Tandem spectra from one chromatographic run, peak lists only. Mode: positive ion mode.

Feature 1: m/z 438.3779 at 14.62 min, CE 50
Mass       abundance
348.2616   1.00
361.2298   0.92
84.8839    0.91
117.0741   0.88

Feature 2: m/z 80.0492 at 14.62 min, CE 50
Mass       abundance
80.0496    1.00
55.0770    0.25

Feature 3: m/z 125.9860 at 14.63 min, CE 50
Mass       abundance
84.9597    1.00
82.1182    0.73
69.3277    0.66
91.8857    0.62

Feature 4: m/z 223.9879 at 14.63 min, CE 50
Mass       abundance
207.9778   1.00
73.5254    0.95
119.4670   0.94
61.4916    0.93
123.4037   0.86
188.4083   0.81
49.9815    0.75

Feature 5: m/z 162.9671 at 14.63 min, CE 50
Mass       abundance
71.1111    1.00
75.0985    1.00
45.6626    0.92
94.7480    0.89
52.1115    0.87
89.7889    0.87
127.6507   0.86
68.2224    0.83
122.6240   0.80
69.7771    0.79

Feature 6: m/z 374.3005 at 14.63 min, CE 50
Mass       abundance
62.3521    1.00
78.2377    0.93
75.1556    0.89
277.1517   0.88
59.8136    0.86
68.7269    0.85
122.0445   0.78

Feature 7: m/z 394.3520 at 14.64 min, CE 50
Mass       abundance
204.1199   1.00
323.2562   0.94
272.2530   0.77
346.1750   0.77
214.8353   0.75

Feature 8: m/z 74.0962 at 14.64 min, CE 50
Mass       abundance
74.0963    1.00
46.0650    0.10

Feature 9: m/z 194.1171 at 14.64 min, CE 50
Mass       abundance
135.0441   1.00
194.1164   0.43
58.0651    0.36
107.0493   0.29
83.0195    0.07

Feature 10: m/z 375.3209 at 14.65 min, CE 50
Mass       abundance
193.5526   1.00
367.2032   0.91
214.3447   0.85
107.4392   0.82
81.3651    0.81

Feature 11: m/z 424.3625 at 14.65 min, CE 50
Mass       abundance
168.2781   1.00
71.6783    0.99
181.6967   0.94
63.2527    0.92
106.0628   0.91
69.0020    0.89
50.3374    0.89
101.4242   0.87

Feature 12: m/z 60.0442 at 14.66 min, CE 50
Mass       abundance
60.0443    1.00
43.0178    0.36
42.0338    0.02

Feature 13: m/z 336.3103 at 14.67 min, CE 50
Mass       abundance
201.9020   1.00
111.8591   0.97
169.8371   0.89
125.1600   0.85

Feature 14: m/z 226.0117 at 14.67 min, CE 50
Mass       abundance
112.7666   1.00
77.1453    0.95

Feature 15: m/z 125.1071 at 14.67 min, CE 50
Mass       abundance
125.1072   1.00
45.8714    0.19

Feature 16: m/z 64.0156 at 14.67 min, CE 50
Mass       abundance
49.6249    1.00
41.2684    0.99
53.2341    0.97
40.8119    0.96
43.2912    0.95
43.9735    0.94
40.7288    0.85

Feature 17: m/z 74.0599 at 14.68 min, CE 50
Mass       abundance
46.0650    1.00
74.0601    0.08

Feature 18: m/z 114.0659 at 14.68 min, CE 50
Mass       abundance
44.0494    1.00
114.0658   0.78
72.0807    0.29
81.9193    0.17

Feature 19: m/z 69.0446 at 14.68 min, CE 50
Mass       abundance
69.0446    1.00
62.9915    0.07

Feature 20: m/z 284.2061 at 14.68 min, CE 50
Mass       abundance
156.4758   1.00
104.2951   0.99
227.3014   0.89
131.9084   0.88
135.6274   0.86
99.2962    0.83
275.3056   0.82

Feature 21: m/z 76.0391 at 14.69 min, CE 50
Mass       abundance
76.0392    1.00
42.5748    0.50
40.4838    0.47
42.5329    0.43
54.5112    0.42

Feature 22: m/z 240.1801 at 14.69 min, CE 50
Mass       abundance
76.9090    1.00
232.9910   0.94

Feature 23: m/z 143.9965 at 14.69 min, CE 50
Mass       abundance
72.0810    1.00
98.4508    0.38

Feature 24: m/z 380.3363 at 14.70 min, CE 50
Mass       abundance
343.8766   1.00
100.7000   0.93
83.6894    0.87
82.4370    0.80
97.9068    0.76
84.3049    0.76
99.6531    0.76
78.4691    0.72

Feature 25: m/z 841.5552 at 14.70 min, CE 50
Mass       abundance
110.0717   1.00
158.7347   0.58
181.4112   0.57
139.5761   0.54
714.6033   0.50
732.4001   0.48

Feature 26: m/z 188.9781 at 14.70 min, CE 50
Mass       abundance
121.9729   1.00
120.3978   0.81
59.6971    0.78
92.7692    0.72
87.3114    0.70

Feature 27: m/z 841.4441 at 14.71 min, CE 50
Mass       abundance
2210.8472  1.00
997.6441   0.98
2563.0767  0.96
884.3406   0.90

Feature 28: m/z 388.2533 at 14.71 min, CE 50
Mass       abundance
63.1454    1.00
257.8887   0.95
357.3464   0.94
228.4331   0.92
71.0147    0.91

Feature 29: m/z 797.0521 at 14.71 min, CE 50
Mass       abundance
468.0985   1.00
84.0805    0.98
485.2336   0.90
116.0533   0.82
498.3989   0.80

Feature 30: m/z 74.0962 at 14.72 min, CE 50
Mass       abundance
74.0963    1.00
46.0650    0.09

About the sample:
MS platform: Thermo Orbitrap Exploris 240
Run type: blank
Project: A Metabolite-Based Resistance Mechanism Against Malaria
